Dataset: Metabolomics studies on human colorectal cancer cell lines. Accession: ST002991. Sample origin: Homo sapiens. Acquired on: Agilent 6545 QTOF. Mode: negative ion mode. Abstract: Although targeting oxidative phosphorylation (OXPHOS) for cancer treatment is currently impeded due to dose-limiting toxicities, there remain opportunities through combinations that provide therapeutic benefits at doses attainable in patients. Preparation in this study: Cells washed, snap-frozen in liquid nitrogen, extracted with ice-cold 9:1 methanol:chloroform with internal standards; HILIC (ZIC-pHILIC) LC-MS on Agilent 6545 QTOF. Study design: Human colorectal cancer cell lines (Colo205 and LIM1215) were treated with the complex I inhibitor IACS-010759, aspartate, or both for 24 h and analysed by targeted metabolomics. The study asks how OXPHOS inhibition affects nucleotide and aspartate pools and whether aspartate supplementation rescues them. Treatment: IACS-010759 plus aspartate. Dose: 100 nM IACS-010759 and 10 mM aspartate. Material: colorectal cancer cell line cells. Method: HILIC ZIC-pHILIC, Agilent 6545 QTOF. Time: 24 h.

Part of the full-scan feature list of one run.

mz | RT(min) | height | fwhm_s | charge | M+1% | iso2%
419.079 | 9.73 | 2.8e3 | 66 | - | - | -
494.993 | 9.74 | 5.4e3 | 10 | - | - | -
250.981 | 9.74 | 2.5e3 | 5 | - | - | -
297.172 | 9.74 | 2.3e3 | 69 | - | - | -
416.112 | 9.75 | 6.2e3 | 32 | - | - | -
120.053 | 9.76 | 5.1e3 | 5 | - | - | -
444.994 | 9.77 | 4.3e3 | 11 | - | - | -
1007.001 | 9.77 | 2.7e3 | 206 | - | - | -
166.070 | 9.78 | 4.1e3 | 7 | - | - | -
258.940 | 9.84 | 4.2e3 | 44 | - | - | -
84.952 | 9.84 | 3.2e3 | 19 | - | - | -
344.062 | 9.84 | 3.2e3 | 30 | - | - | -
603.987 | 9.84 | 2.6e3 | 13 | - | - | -
82.966 | 9.85 | 5.8e3 | 21 | - | - | -
237.140 | 9.89 | 9.7e3 | 4 | - | - | -
344.999 | 9.89 | 5.8e3 | 64 | - | - | -
434.123 | 9.89 | 2.6e3 | 5 | - | - | -
92.026 | 9.89 | 2.2e3 | 50 | - | - | -
130.064 | 9.91 | 8.4e3 | 26 | - | - | -
164.016 | 9.92 | 5.1e3 | 9 | - | - | -
293.197 | 9.93 | 2.5e3 | 32 | - | - | -
544.991 | 9.94 | 3.5e3 | 5 | - | - | -
238.129 | 9.94 | 3.5e3 | 5 | - | - | -
471.966 | 9.94 | 3.3e3 | 22 | - | - | -
139.999 | 9.94 | 2.6e3 | 211 | - | - | -
120.053 | 9.95 | 5.8e3 | 3 | - | - | -
344.041 | 9.98 | 6.1e3 | 87 | - | - | -
280.903 | 9.98 | 2.7e3 | 64 | - | - | -
238.145 | 10.00 | 2.2e3 | 39 | - | - | -
168.017 | 10.01 | 7.0e3 | 20 | - | - | -
379.931 | 10.01 | 2.7e3 | 55 | - | - | -
79.958 | 10.04 | 8.3e3 | 24 | - | - | -
251.028 | 10.04 | 2.5e3 | 5 | - | - | -
436.109 | 10.05 | 4.1e3 | 13 | - | - | -
135.045 | 10.09 | 2.3e3 | 18 | - | - | -
339.981 | 10.12 | 2.7e3 | 24 | - | - | -
181.066 | 10.18 | 1.1e4 | 23 | - | - | -
394.998 | 10.18 | 5.3e3 | 29 | - | - | -
79.968 | 10.18 | 3.7e3 | 29 | - | - | -
434.123 | 10.18 | 3.1e3 | 5 | - | - | -
444.994 | 10.19 | 4.1e3 | 5 | - | - | -
182.053 | 10.19 | 3.2e3 | 19 | - | - | -
295.003 | 10.20 | 3.4e3 | 5 | - | - | -
138.000 | 10.20 | 2.8e3 | 44 | - | - | -
191.075 | 10.20 | 2.6e3 | 26 | - | - | -
189.047 | 10.20 | 2.6e3 | 13 | - | - | -
227.092 | 10.22 | 2.4e3 | 62 | - | - | -
418.099 | 10.23 | 6.5e3 | 5 | - | - | -
265.148 | 10.26 | 2.4e3 | 59 | - | - | -
250.976 | 10.26 | 2.4e3 | 21 | - | - | -
138.018 | 10.27 | 2.3e3 | 9 | - | - | -
293.196 | 10.27 | 2.2e3 | 17 | - | - | -
494.994 | 10.28 | 4.4e3 | 9 | - | - | -
331.000 | 10.28 | 2.9e3 | 14 | - | - | -
235.025 | 10.28 | 2.4e3 | 35 | - | - | -
196.045 | 10.29 | 7.6e3 | 22 | - | - | -
353.100 | 10.29 | 2.6e3 | 26 | - | - | -
189.033 | 10.30 | 4.2e3 | 74 | - | - | -
250.982 | 10.30 | 2.2e3 | 17 | - | - | -
1047.905 | 10.31 | 2.6e3 | 177 | - | - | -
180.034 | 10.32 | 4.9e3 | 55 | - | - | -
180.050 | 10.32 | 2.5e3 | 37 | - | - | -
173.093 | 10.33 | 2.3e3 | 28 | - | - | -
244.907 | 10.33 | 2.3e3 | 3 | - | - | -
189.047 | 10.37 | 2.4e3 | 6 | - | - | -
344.063 | 10.39 | 3.3e3 | 18 | - | - | -
603.986 | 10.39 | 2.7e3 | 10 | - | - | -
418.099 | 10.40 | 6.4e3 | 15 | - | - | -
147.066 | 10.40 | 3.4e3 | 27 | - | - | -
251.037 | 10.40 | 2.3e3 | 15 | - | - | -
188.052 | 10.41 | 3.2e3 | 116 | - | - | -
444.995 | 10.42 | 4.6e3 | 24 | - | - | -
320.895 | 10.42 | 2.6e3 | 210 | - | - | -
562.899 | 10.44 | 5.6e3 | 7 | - | - | -
471.967 | 10.44 | 2.6e3 | 11 | - | - | -
147.028 | 10.44 | 2.4e3 | 117 | - | - | -
139.015 | 10.45 | 2.5e3 | 105 | - | - | -
190.031 | 10.47 | 8.5e3 | 278 | - | - | -
436.110 | 10.47 | 4.1e3 | 26 | - | - | -
138.019 | 10.47 | 2.9e3 | 235 | - | - | -
251.032 | 10.47 | 2.3e3 | 5 | - | - | -
488.960 | 10.47 | 2.2e3 | 5 | - | - | -
342.046 | 10.48 | 3.0e3 | 66 | - | - | -
394.998 | 10.49 | 5.5e3 | 14 | - | - | -
336.897 | 10.49 | 3.5e3 | 130 | - | - | -
293.197 | 10.49 | 2.6e3 | 11 | - | - | -
373.083 | 10.50 | 4.7e3 | 70 | - | - | -
325.204 | 10.50 | 4.1e3 | 39 | - | - | -
252.998 | 10.50 | 2.3e3 | 37 | - | - | -
357.932 | 10.50 | 2.3e3 | 67 | - | - | -
111.016 | 10.53 | 2.3e3 | 11 | - | - | -
250.977 | 10.53 | 2.3e3 | 26 | - | - | -
353.100 | 10.54 | 2.4e3 | 41 | - | - | -
258.940 | 10.55 | 4.1e3 | 66 | - | - | -
494.993 | 10.60 | 4.5e3 | 8 | - | - | -
96.979 | 10.60 | 3.2e3 | 41 | - | - | -
173.957 | 10.60 | 2.7e3 | 62 | - | - | -
471.966 | 10.60 | 2.7e3 | 24 | - | - | -
339.220 | 10.60 | 2.5e3 | 47 | - | - | -
331.001 | 10.62 | 3.3e3 | 52 | - | - | -
411.089 | 10.62 | 2.9e3 | 37 | - | - | -
433.067 | 10.62 | 2.6e3 | 171 | - | - | -
188.036 | 10.64 | 6.6e3 | 11 | - | - | -
297.152 | 10.64 | 3.6e3 | 49 | - | - | -
295.002 | 10.64 | 3.0e3 | 29 | - | - | -
235.025 | 10.64 | 2.7e3 | 9 | - | - | -
380.999 | 10.64 | 2.5e3 | 56 | - | - | -
189.047 | 10.65 | 2.4e3 | 14 | - | - | -
325.046 | 10.66 | 2.6e3 | 125 | - | - | -
198.971 | 10.67 | 3.2e3 | 250 | - | - | -
326.034 | 10.69 | 5.6e3 | 5 | - | - | -
189.032 | 10.69 | 4.3e3 | 27 | - | - | -
416.112 | 10.71 | 6.0e3 | 18 | - | - | -
352.097 | 10.73 | 1.0e4 | 80 | - | - | -
116.048 | 10.74 | 2.5e3 | 28 | - | - | -
191.017 | 10.76 | 3.4e3 | 205 | - | - | -
694.962 | 10.76 | 3.1e3 | 8 | - | - | -
281.002 | 10.80 | 5.3e3 | 49 | - | - | -
326.051 | 10.80 | 3.5e3 | 45 | - | - | -
594.989 | 10.80 | 2.4e3 | 9 | - | - | -
98.025 | 10.81 | 4.1e3 | 18 | - | - | -
74.025 | 10.81 | 3.7e3 | 21 | - | - | -
373.104 | 10.81 | 3.0e3 | 37 | - | - | -
111.018 | 10.81 | 2.9e3 | 24 | - | - | -
280.903 | 10.82 | 2.7e3 | 104 | - | - | -
60.019 | 10.82 | 2.4e3 | 319 | - | - | -
169.098 | 10.83 | 3.5e3 | 84 | - | - | -
372.098 | 10.83 | 3.0e3 | 141 | - | - | -
344.097 | 10.84 | 4.7e3 | 18 | - | - | -
418.099 | 10.86 | 6.6e3 | 6 | - | - | -
416.111 | 10.86 | 5.3e3 | 7 | - | - | -
434.122 | 10.86 | 2.4e3 | 9 | - | - | -
161.064 | 10.88 | 3.5e3 | 22 | - | - | -
235.026 | 10.89 | 2.7e3 | 34 | - | - | -
339.221 | 10.89 | 2.3e3 | 31 | - | - | -
116.035 | 10.90 | 5.2e3 | 25 | - | - | -
419.079 | 10.91 | 2.9e3 | 186 | - | - | -
203.103 | 10.91 | 2.6e3 | 29 | - | - | -
189.046 | 10.92 | 3.6e3 | 10 | - | - | -
344.062 | 10.92 | 2.6e3 | 53 | - | - | -
138.000 | 10.92 | 2.6e3 | 9 | - | - | -
287.990 | 10.93 | 2.9e3 | 24 | - | - | -
438.965 | 10.94 | 3.0e3 | 275 | - | - | -
87.008 | 10.94 | 2.3e3 | 57 | - | - | -
238.127 | 10.95 | 4.1e3 | 120 | - | - | -
272.980 | 10.97 | 2.5e3 | 47 | - | - | -
139.015 | 10.97 | 2.2e3 | 67 | - | - | -
494.994 | 10.98 | 4.5e3 | 19 | - | - | -
189.041 | 10.98 | 4.2e3 | 7 | - | - | -
258.079 | 10.98 | 2.2e3 | 16 | - | - | -
288.986 | 10.99 | 1.0e4 | 25 | 1 | 19 | -
193.014 | 10.99 | 4.3e3 | 21 | - | - | -
90.040 | 10.99 | 4.1e3 | 20 | - | - | -
352.134 | 10.99 | 3.3e3 | 16 | - | - | -
133.031 | 10.99 | 2.9e3 | 20 | - | - | -
239.158 | 11.00 | 4.4e3 | 122 | - | - | -
269.998 | 11.00 | 2.5e3 | 22 | - | - | -
338.036 | 11.01 | 9.0e3 | 24 | - | - | -
192.998 | 11.01 | 8.0e3 | 23 | - | - | -
351.154 | 11.01 | 6.8e3 | 20 | - | - | -
338.058 | 11.01 | 4.0e3 | 29 | - | - | -
380.998 | 11.01 | 2.3e3 | 14 | - | - | -
344.999 | 11.02 | 5.7e3 | 163 | - | - | -
120.053 | 11.03 | 5.7e3 | 16 | - | - | -
269.979 | 11.03 | 4.4e3 | 20 | - | - | -
271.976 | 11.03 | 3.2e3 | 20 | - | - | -
192.002 | 11.03 | 3.1e3 | 18 | - | - | -
114.037 | 11.03 | 2.5e3 | 19 | - | - | -
211.008 | 11.03 | 2.5e3 | 20 | - | - | -
115.034 | 11.04 | 9.3e3 | 17 | - | - | -
270.995 | 11.04 | 8.3e3 | 24 | - | - | -
165.090 | 11.04 | 7.7e3 | 22 | - | - | -
95.992 | 11.04 | 2.4e3 | 10 | - | - | -
416.112 | 11.06 | 6.1e3 | 14 | - | - | -
114.024 | 11.06 | 5.3e3 | 15 | - | - | -
204.064 | 11.06 | 4.5e3 | 25 | - | - | -
147.060 | 11.06 | 3.8e3 | 16 | - | - | -
272.977 | 11.06 | 2.5e3 | 7 | - | - | -
293.197 | 11.07 | 2.5e3 | 34 | - | - | -
147.046 | 11.09 | 8.2e3 | 24 | - | - | -
221.013 | 11.09 | 6.9e3 | 9 | - | - | -
444.995 | 11.09 | 4.8e3 | 8 | - | - | -
135.031 | 11.09 | 3.5e3 | 22 | - | - | -
391.116 | 11.09 | 2.5e3 | 11 | - | - | -
221.030 | 11.10 | 4.2e3 | 5 | - | - | -
231.002 | 11.11 | 5.9e3 | 4 | - | - | -
394.998 | 11.11 | 5.3e3 | 20 | - | - | -
204.081 | 11.13 | 2.8e3 | 25 | - | - | -
102.056 | 11.15 | 3.4e3 | 22 | - | - | -
147.061 | 11.19 | 3.6e3 | 7 | - | - | -
189.031 | 11.19 | 3.5e3 | 7 | - | - | -
223.039 | 11.20 | 3.0e3 | 19 | - | - | -
494.994 | 11.21 | 4.7e3 | 21 | - | - | -
189.075 | 11.21 | 3.4e3 | 19 | - | - | -
325.203 | 11.22 | 3.5e3 | 5 | - | - | -
221.030 | 11.22 | 3.2e3 | 11 | - | - | -
342.046 | 11.22 | 2.4e3 | 7 | - | - | -
226.083 | 11.25 | 2.9e3 | 18 | - | - | -
138.000 | 11.25 | 2.4e3 | 28 | - | - | -
320.010 | 11.26 | 2.5e3 | 15 | - | - | -
594.989 | 11.26 | 2.5e3 | 14 | - | - | -
562.900 | 11.29 | 5.1e3 | 13 | - | - | -
418.099 | 11.33 | 6.4e3 | 9 | - | - | -
416.111 | 11.33 | 5.0e3 | 12 | - | - | -
120.053 | 11.34 | 5.1e3 | 13 | - | - | -
325.204 | 11.34 | 2.9e3 | 21 | - | - | -
112.028 | 11.34 | 2.7e3 | 19 | - | - | -
194.989 | 11.36 | 4.5e3 | 102 | - | - | -
195.005 | 11.37 | 2.3e3 | 57 | - | - | -
232.924 | 11.39 | 3.3e3 | 78 | - | - | -
146.980 | 11.43 | 3.9e3 | 23 | - | - | -
247.455 | 11.44 | 3.1e3 | 5 | - | - | -
313.951 | 11.44 | 2.2e3 | 17 | - | - | -
188.955 | 11.45 | 2.2e3 | 101 | - | - | -
174.015 | 11.46 | 2.6e3 | 16 | - | - | -
187.042 | 11.48 | 1.1e4 | 3 | - | - | -
146.966 | 11.48 | 7.6e3 | 20 | - | - | -
187.059 | 11.48 | 6.4e3 | 3 | - | - | -
189.032 | 11.48 | 3.2e3 | 6 | - | - | -
244.906 | 11.52 | 2.5e3 | 9 | - | - | -
242.961 | 11.52 | 2.3e3 | 50 | - | - | -
235.971 | 11.53 | 2.7e3 | 24 | - | - | -
313.930 | 11.55 | 3.9e3 | 34 | - | - | -
152.017 | 11.55 | 3.4e3 | 20 | - | - | -
152.002 | 11.56 | 4.5e3 | 21 | - | - | -
235.036 | 11.56 | 3.7e3 | 18 | - | - | -
231.005 | 11.57 | 5.4e3 | 9 | - | - | -
295.002 | 11.60 | 2.9e3 | 45 | - | - | -
116.036 | 11.60 | 2.6e3 | 18 | - | - | -
394.998 | 11.63 | 5.0e3 | 21 | - | - | -
189.033 | 11.64 | 2.9e3 | 9 | - | - | -
281.002 | 11.65 | 5.4e3 | 73 | - | - | -
235.972 | 11.65 | 2.3e3 | 14 | - | - | -
436.110 | 11.66 | 2.4e3 | 23 | - | - | -
352.098 | 11.68 | 6.1e3 | 9 | - | - | -
258.940 | 11.68 | 3.0e3 | 28 | - | - | -
247.448 | 11.69 | 2.8e3 | 7 | - | - | -
239.064 | 11.69 | 2.2e3 | 24 | - | - | -
326.050 | 11.72 | 3.2e3 | 16 | - | - | -
303.110 | 11.72 | 3.0e3 | 24 | - | - | -
444.995 | 11.77 | 4.3e3 | 17 | - | - | -
603.987 | 11.77 | 2.4e3 | 16 | - | - | -
480.969 | 11.77 | 2.3e3 | 306 | - | - | -
245.918 | 11.78 | 2.4e3 | 206 | - | - | -
161.045 | 11.79 | 6.7e3 | 20 | - | - | -
544.993 | 11.80 | 3.7e3 | 3 | - | - | -
161.060 | 11.80 | 3.5e3 | 21 | - | - | -
112.028 | 11.80 | 2.6e3 | 23 | - | - | -
95.992 | 11.80 | 2.4e3 | 18 | - | - | -
250.976 | 11.80 | 2.2e3 | 32 | - | - | -
111.032 | 11.81 | 8.1e3 | 22 | - | - | -
189.036 | 11.82 | 3.5e3 | 22 | - | - | -
155.024 | 11.84 | 8.5e3 | 23 | - | - | -
189.076 | 11.84 | 2.6e3 | 23 | - | - | -
325.205 | 11.84 | 2.3e3 | 14 | - | - | -
287.131 | 11.86 | 2.3e3 | 18 | - | - | -
213.013 | 11.87 | 9.5e3 | 23 | - | - | -
281.111 | 11.87 | 6.3e3 | 22 | - | - | -
135.104 | 11.87 | 3.1e3 | 14 | - | - | -
634.069 | 11.87 | 2.3e3 | 5 | - | - | -
213.030 | 11.88 | 5.4e3 | 24 | - | - | -
303.001 | 11.88 | 5.1e3 | 28 | - | - | -
176.072 | 11.88 | 4.8e3 | 19 | - | - | -
1049.035 | 11.88 | 3.9e3 | 24 | - | - | -
90.022 | 11.88 | 3.2e3 | 131 | - | - | -
120.053 | 11.89 | 5.7e3 | 15 | - | - | -
130.053 | 11.89 | 4.4e3 | 18 | - | - | -
388.968 | 11.89 | 2.7e3 | 286 | - | - | -
494.995 | 11.90 | 5.0e3 | 11 | - | - | -
394.998 | 11.90 | 5.0e3 | 16 | - | - | -
239.158 | 11.90 | 4.6e3 | 244 | - | - | -
257.077 | 11.90 | 4.6e3 | 17 | - | - | -
281.132 | 11.90 | 3.4e3 | 24 | - | - | -
176.056 | 11.91 | 9.1e3 | 20 | - | - | -
418.099 | 11.91 | 6.4e3 | 20 | - | - | -
301.042 | 11.91 | 2.8e3 | 14 | - | - | -
331.001 | 11.92 | 3.5e3 | 55 | - | - | -
280.069 | 11.92 | 3.3e3 | 5 | - | - | -
257.097 | 11.92 | 2.6e3 | 16 | - | - | -
133.051 | 11.92 | 2.2e3 | 26 | - | - | -
150.032 | 11.95 | 6.2e3 | 24 | - | - | -
295.003 | 11.95 | 3.1e3 | 11 | - | - | -
327.996 | 11.95 | 2.3e3 | 22 | - | - | -
304.000 | 11.97 | 2.8e3 | 26 | - | - | -
191.021 | 11.97 | 2.7e3 | 14 | - | - | -
488.962 | 11.98 | 3.1e3 | 258 | - | - | -
409.945 | 11.98 | 3.1e3 | 24 | - | - | -
112.028 | 12.00 | 2.7e3 | 55 | - | - | -
616.064 | 12.01 | 2.7e3 | 275 | - | - | -
131.024 | 12.02 | 3.5e3 | 11 | - | - | -
444.996 | 12.05 | 4.2e3 | 7 | - | - | -
208.027 | 12.05 | 3.8e3 | 26 | - | - | -
255.981 | 12.05 | 2.6e3 | 28 | - | - | -
224.022 | 12.05 | 2.4e3 | 51 | - | - | -
494.993 | 12.06 | 4.6e3 | 17 | - | - | -
235.024 | 12.06 | 2.3e3 | 7 | - | - | -
435.104 | 12.07 | 7.2e3 | 3 | - | - | -
303.022 | 12.07 | 2.8e3 | 30 | - | - | -
131.009 | 12.08 | 7.8e3 | 21 | - | - | -
189.033 | 12.09 | 4.2e3 | 16 | - | - | -
379.976 | 12.12 | 2.7e3 | 20 | - | - | -
436.109 | 12.12 | 2.4e3 | 25 | - | - | -
120.053 | 12.13 | 5.1e3 | 4 | - | - | -
373.104 | 12.13 | 2.5e3 | 32 | - | - | -
435.105 | 12.15 | 7.8e3 | 5 | - | - | -
380.998 | 12.15 | 2.3e3 | 39 | - | - | -
325.204 | 12.16 | 2.8e3 | 26 | - | - | -
311.188 | 12.17 | 3.1e3 | 22 | - | - | -
139.015 | 12.17 | 2.8e3 | 56 | - | - | -
173.056 | 12.18 | 3.4e3 | 22 | - | - | -
174.956 | 12.18 | 2.3e3 | 15 | - | - | -
253.048 | 12.19 | 3.2e3 | 21 | - | - | -
326.051 | 12.22 | 3.4e3 | 22 | - | - | -
247.459 | 12.23 | 2.8e3 | 5 | - | - | -
268.009 | 12.23 | 2.2e3 | 31 | - | - | -
1047.906 | 12.24 | 2.8e3 | 19 | - | - | -
96.979 | 12.25 | 3.9e3 | 92 | - | - | -
87.009 | 12.25 | 2.5e3 | 42 | - | - | -
232.943 | 12.25 | 2.4e3 | 27 | - | - | -
235.969 | 12.25 | 2.4e3 | 9 | - | - | -
358.879 | 12.25 | 2.4e3 | 39 | - | - | -
353.100 | 12.25 | 2.3e3 | 9 | - | - | -
560.900 | 12.26 | 9.7e3 | 9 | - | - | -
95.992 | 12.26 | 2.4e3 | 7 | - | - | -
188.092 | 12.30 | 2.6e3 | 29 | - | - | -
189.047 | 12.30 | 2.4e3 | 11 | - | - | -
435.105 | 12.31 | 5.4e3 | 21 | - | - | -
250.974 | 12.31 | 2.4e3 | 8 | - | - | -
416.112 | 12.32 | 5.3e3 | 9 | - | - | -
154.053 | 12.33 | 2.5e3 | 43 | - | - | -
304.052 | 12.35 | 4.0e3 | 26 | - | - | -
170.080 | 12.37 | 2.4e3 | 26 | - | - | -
365.998 | 12.39 | 3.4e3 | 17 | - | - | -
120.053 | 12.41 | 5.6e3 | 13 | - | - | -
96.990 | 12.41 | 2.9e3 | 5 | - | - | -
178.072 | 12.41 | 2.4e3 | 22 | - | - | -
215.089 | 12.41 | 2.3e3 | 18 | - | - | -
154.037 | 12.42 | 4.0e3 | 231 | - | - | -
331.000 | 12.42 | 2.9e3 | 7 | - | - | -
247.456 | 12.42 | 2.6e3 | 6 | - | - | -
418.099 | 12.43 | 5.9e3 | 5 | - | - | -
283.163 | 12.43 | 2.9e3 | 18 | - | - | -
373.104 | 12.43 | 2.6e3 | 24 | - | - | -
116.070 | 12.44 | 4.6e3 | 20 | - | - | -
126.020 | 12.44 | 4.5e3 | 18 | - | - | -
194.030 | 12.44 | 2.3e3 | 15 | - | - | -
144.045 | 12.45 | 5.0e3 | 29 | - | - | -
60.993 | 12.46 | 6.9e3 | 24 | - | - | -
189.034 | 12.46 | 4.3e3 | 18 | - | - | -
144.030 | 12.48 | 5.5e3 | 16 | - | - | -
120.053 | 12.50 | 5.0e3 | 13 | - | - | -
311.189 | 12.51 | 2.2e3 | 9 | - | - | -
72.056 | 12.52 | 5.6e3 | 20 | - | - | -
61.003 | 12.52 | 3.7e3 | 21 | - | - | -
295.003 | 12.52 | 3.0e3 | 50 | - | - | -
444.995 | 12.54 | 4.2e3 | 41 | - | - | -
320.032 | 12.55 | 8.8e3 | 20 | - | - | -
104.048 | 12.55 | 6.5e3 | 20 | - | - | -
245.004 | 12.55 | 3.5e3 | 91 | - | - | -
247.455 | 12.55 | 2.8e3 | 6 | - | - | -
231.021 | 12.57 | 6.8e3 | 23 | - | - | -
293.099 | 12.57 | 3.0e3 | 13 | - | - | -
280.903 | 12.57 | 2.3e3 | 180 | - | - | -
594.989 | 12.57 | 2.2e3 | 19 | - | - | -
418.099 | 12.58 | 6.8e3 | 21 | - | - | -
203.067 | 12.58 | 2.4e3 | 12 | - | - | -
100.946 | 12.58 | 2.4e3 | 11 | - | - | -
1067.046 | 12.58 | 2.3e3 | 20 | - | - | -
84.057 | 12.59 | 8.6e3 | 22 | - | - | -
168.028 | 12.59 | 4.6e3 | 20 | - | - | -
373.083 | 12.60 | 4.8e3 | 91 | - | - | -
315.081 | 12.60 | 3.1e3 | 14 | - | - | -
231.041 | 12.60 | 2.6e3 | 15 | - | - | -
245.918 | 12.60 | 2.2e3 | 87 | - | - | -
173.097 | 12.61 | 2.4e3 | 24 | - | - | -
188.955 | 12.61 | 2.3e3 | 47 | - | - | -
168.044 | 12.63 | 3.5e3 | 20 | - | - | -
397.988 | 12.63 | 3.4e3 | 22 | - | - | -
173.081 | 12.66 | 5.3e3 | 26 | - | - | -
235.971 | 12.67 | 2.3e3 | 23 | - | - | -
433.067 | 12.68 | 2.7e3 | 170 | - | - | -
281.002 | 12.70 | 4.9e3 | 26 | - | - | -
494.993 | 12.70 | 4.3e3 | 7 | - | - | -
208.024 | 12.70 | 2.3e3 | 18 | - | - | -
139.998 | 12.71 | 2.5e3 | 86 | - | - | -
187.064 | 12.73 | 3.7e3 | 7 | - | - | -
325.204 | 12.73 | 2.4e3 | 12 | - | - | -
233.039 | 12.76 | 5.0e3 | 95 | - | - | -
182.065 | 12.76 | 2.8e3 | 23 | - | - | -
182.049 | 12.77 | 4.7e3 | 27 | - | - | -
331.001 | 12.77 | 3.3e3 | 22 | - | - | -
187.061 | 12.79 | 4.7e3 | 19 | - | - | -
189.040 | 12.80 | 6.3e3 | 20 | - | - | -
231.004 | 12.80 | 5.2e3 | 87 | - | - | -
143.071 | 12.83 | 2.3e3 | 30 | - | - | -
125.004 | 12.85 | 6.9e3 | 20 | - | - | -
322.029 | 12.85 | 5.1e3 | 11 | - | - | -
319.076 | 12.86 | 5.3e3 | 17 | - | - | -
188.052 | 12.86 | 3.8e3 | 134 | - | - | -
127.026 | 12.86 | 2.8e3 | 34 | - | - | -
